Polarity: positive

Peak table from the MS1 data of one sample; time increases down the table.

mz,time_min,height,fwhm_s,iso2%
131.980,3.30,3.0e0,3,-
339.078,3.31,5.1e0,5,-
459.242,3.31,4.1e0,3,-
661.282,3.31,3.0e0,2,-
158.005,3.31,2.5e1,6,-
115.965,3.31,1.2e1,8,-
117.943,3.32,7.5e0,6,-
171.992,3.33,9.1e0,5,-
625.126,3.33,6.1e0,3,-
101.008,3.33,5.1e0,3,-
112.018,3.34,1.4e1,16,-
656.227,3.34,4.1e0,5,-
132.103,3.34,3.0e0,5,-
265.160,3.35,3.3e1,2,-
130.009,3.35,8.1e0,6,-
568.298,3.36,7.1e0,4,-
116.063,3.36,3.0e0,3,-
263.143,3.37,1.5e1,4,-
488.283,3.37,3.0e0,4,-
730.185,3.37,1.0e1,3,-
275.900,3.37,4.1e0,6,-
110.021,3.39,1.1e1,3,-
316.181,3.39,6.1e0,4,-
100.011,3.40,5.1e0,6,-
145.930,3.41,1.3e1,3,-
581.158,3.42,5.1e0,3,-
143.040,3.42,3.0e0,5,-
114.093,3.43,3.0e0,5,-
102.023,3.44,5.8e0,5,-
656.117,3.44,2.0e0,4,-
114.976,3.45,1.7e1,6,-
187.958,3.46,5.6e0,4,-
158.006,3.47,2.2e1,14,-
544.308,3.47,4.1e0,4,-
102.087,3.48,3.0e0,5,-
411.214,3.49,3.0e0,2,-
102.513,3.50,2.0e0,3,-
145.932,3.51,2.0e1,9,-
374.235,3.51,1.9e1,3,-
169.980,3.51,1.3e1,15,-
303.880,3.51,6.1e0,5,-
156.965,3.52,1.0e1,6,-
111.023,3.53,3.0e1,4,-
143.966,3.53,9.1e0,5,-
130.162,3.53,5.1e0,4,-
112.013,3.53,1.1e1,5,-
117.933,3.53,6.1e0,4,-
111.988,3.54,1.4e1,5,-
424.053,3.54,5.1e0,3,-
353.183,3.54,3.0e0,4,-
110.017,3.55,1.4e1,5,-
743.219,3.55,1.2e1,4,-
112.960,3.55,1.0e1,7,-
126.951,3.55,5.1e0,4,-
129.035,3.55,3.0e0,4,-
595.307,3.56,7.1e0,4,-
142.966,3.57,5.1e0,7,-
156.968,3.58,1.3e1,7,-
727.178,3.58,1.3e1,4,-
110.020,3.59,1.2e1,4,-
681.082,3.61,2.8e1,3,-
597.159,3.61,1.5e1,4,-
609.121,3.61,1.0e1,3,-
457.112,3.63,1.1e1,6,-
117.944,3.64,1.1e1,8,-
112.959,3.64,1.2e1,3,-
130.157,3.64,1.1e1,3,-
111.989,3.65,1.6e1,4,-
114.969,3.65,1.3e1,3,-
131.977,3.66,5.1e0,5,-
468.033,3.67,8.1e0,5,-
409.197,3.68,6.1e0,3,-
112.018,3.69,1.6e1,11,-
147.048,3.69,1.3e1,3,-
505.248,3.69,2.0e0,5,-
773.206,3.70,2.9e1,3,-
114.972,3.70,1.4e1,4,-
139.984,3.70,8.1e0,5,-
744.197,3.71,1.9e1,4,-
100.512,3.71,1.2e1,14,-
184.989,3.71,8.1e0,4,-
102.018,3.72,8.7e0,6,-
143.959,3.72,7.6e0,10,-
153.959,3.72,2.0e0,5,-
115.966,3.73,1.2e1,9,-
159.967,3.73,1.0e1,4,-
110.018,3.73,9.1e0,9,-
126.956,3.73,4.3e0,8,-
667.848,3.75,1.0e1,3,-
117.968,3.75,5.1e0,3,-
149.959,3.75,4.1e0,5,-
408.187,3.76,2.9e1,2,-
145.929,3.76,1.5e1,5,-
111.020,3.77,3.5e1,38,-
1213.216,3.80,1.6e1,3,-
678.059,3.80,1.4e1,3,-
620.098,3.80,1.0e1,8,-
591.073,3.80,5.1e0,6,-
338.553,3.81,3.6e1,5,-
610.613,3.81,2.1e1,3,-
